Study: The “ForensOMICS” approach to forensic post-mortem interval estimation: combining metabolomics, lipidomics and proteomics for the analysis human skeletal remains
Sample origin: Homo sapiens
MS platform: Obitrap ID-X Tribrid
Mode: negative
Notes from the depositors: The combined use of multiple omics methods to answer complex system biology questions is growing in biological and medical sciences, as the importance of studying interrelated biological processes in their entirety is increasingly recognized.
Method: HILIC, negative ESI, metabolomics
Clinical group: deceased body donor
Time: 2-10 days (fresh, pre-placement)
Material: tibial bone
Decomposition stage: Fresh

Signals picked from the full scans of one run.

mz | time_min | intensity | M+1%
871.594 | 7.13 | 4.0e4 | -
904.613 | 7.13 | 4.0e4 | -
899.623 | 7.14 | 2.3e5 | 61
927.657 | 7.14 | 1.8e5 | 49
1031.734 | 7.14 | 1.5e5 | 84
753.547 | 7.14 | 1.2e5 | -
689.511 | 7.14 | 1.1e5 | 56
907.686 | 7.14 | 1.1e5 | 82
835.588 | 7.14 | 7.6e4 | -
802.552 | 7.14 | 5.2e4 | -
559.305 | 7.14 | 4.6e4 | -
840.625 | 7.14 | 4.5e4 | -
1077.738 | 7.14 | 4.2e4 | -
544.311 | 7.15 | 2.2e5 | -
931.685 | 7.15 | 2.0e5 | 61
485.271 | 7.15 | 2.0e5 | 34
379.277 | 7.15 | 1.9e5 | -
1017.725 | 7.15 | 1.7e5 | 50
894.672 | 7.15 | 1.6e5 | -
421.297 | 7.15 | 1.3e5 | -
1056.751 | 7.15 | 1.2e5 | 77
626.534 | 7.15 | 1.2e5 | -
1030.722 | 7.15 | 1.2e5 | -
1012.702 | 7.15 | 1.1e5 | -
746.571 | 7.15 | 1.1e5 | -
1049.740 | 7.15 | 9.9e4 | -
762.562 | 7.15 | 9.7e4 | -
955.607 | 7.15 | 9.6e4 | 52
754.549 | 7.15 | 9.1e4 | -
1013.743 | 7.15 | 8.4e4 | 79
993.706 | 7.15 | 8.2e4 | -
725.555 | 7.15 | 7.4e4 | -
775.532 | 7.15 | 7.3e4 | 54
616.505 | 7.15 | 7.2e4 | -
859.587 | 7.15 | 7.0e4 | 55
716.529 | 7.15 | 6.4e4 | -
508.874 | 7.15 | 6.1e4 | -
534.282 | 7.15 | 5.6e4 | -
1017.577 | 7.15 | 5.6e4 | -
878.595 | 7.15 | 5.5e4 | -
617.508 | 7.15 | 5.4e4 | -
898.623 | 7.15 | 5.4e4 | -
897.619 | 7.15 | 5.4e4 | -
1052.726 | 7.15 | 5.3e4 | -
671.500 | 7.15 | 5.2e4 | -
561.302 | 7.15 | 5.0e4 | -
411.268 | 7.15 | 4.8e4 | -
520.908 | 7.15 | 4.6e4 | -
741.513 | 7.15 | 4.3e4 | -
924.639 | 7.15 | 3.9e4 | -
812.580 | 7.16 | 1.1e5 | -
879.611 | 7.16 | 4.6e4 | -
978.686 | 7.16 | 2.2e5 | -
508.347 | 7.16 | 2.0e5 | 37
681.505 | 7.16 | 1.0e5 | 50
1009.694 | 7.16 | 6.3e4 | -
838.601 | 7.16 | 5.4e4 | -
1151.906 | 7.16 | 5.1e4 | -
949.588 | 7.16 | 4.8e4 | -
808.598 | 7.16 | 4.0e4 | -
643.525 | 7.16 | 3.9e4 | -
801.548 | 7.18 | 1.1e5 | -
875.659 | 7.18 | 1.1e5 | 49
514.891 | 7.18 | 7.8e4 | -
994.712 | 7.18 | 5.7e4 | -
1035.766 | 7.18 | 5.6e4 | -
1068.720 | 7.18 | 5.0e4 | -
672.503 | 7.18 | 4.2e4 | -
601.522 | 7.18 | 3.9e4 | -
1065.777 | 7.19 | 2.3e5 | 77
1055.747 | 7.19 | 8.9e4 | -
822.612 | 7.19 | 7.4e4 | -
431.190 | 7.19 | 7.3e4 | -
981.622 | 7.19 | 6.2e4 | 51
885.603 | 7.19 | 4.9e4 | 87
722.510 | 7.19 | 4.3e4 | -
576.861 | 7.19 | 4.0e4 | -
786.562 | 7.19 | 1.4e5 | 57
667.513 | 7.19 | 1.1e5 | 45
591.461 | 7.19 | 5.8e4 | -
781.574 | 7.19 | 5.1e4 | -
676.390 | 7.19 | 4.3e4 | -
491.248 | 7.19 | 4.1e4 | -
648.368 | 7.20 | 1.0e5 | -
913.635 | 7.22 | 2.0e5 | 50
767.565 | 7.22 | 1.2e5 | -
932.715 | 7.22 | 1.0e5 | -
772.374 | 7.22 | 9.7e4 | -
975.752 | 7.22 | 8.2e4 | -
837.604 | 7.22 | 5.8e4 | -
751.570 | 7.22 | 5.3e4 | -
854.593 | 7.22 | 4.1e4 | -
481.329 | 7.23 | 1.5e5 | 36
1029.681 | 7.23 | 9.8e4 | -
753.585 | 7.23 | 7.0e4 | 45
372.900 | 7.23 | 5.7e4 | -
930.700 | 7.23 | 5.0e4 | -
790.588 | 7.24 | 8.7e4 | -
495.476 | 7.24 | 6.4e4 | -
1069.716 | 7.24 | 4.1e4 | -
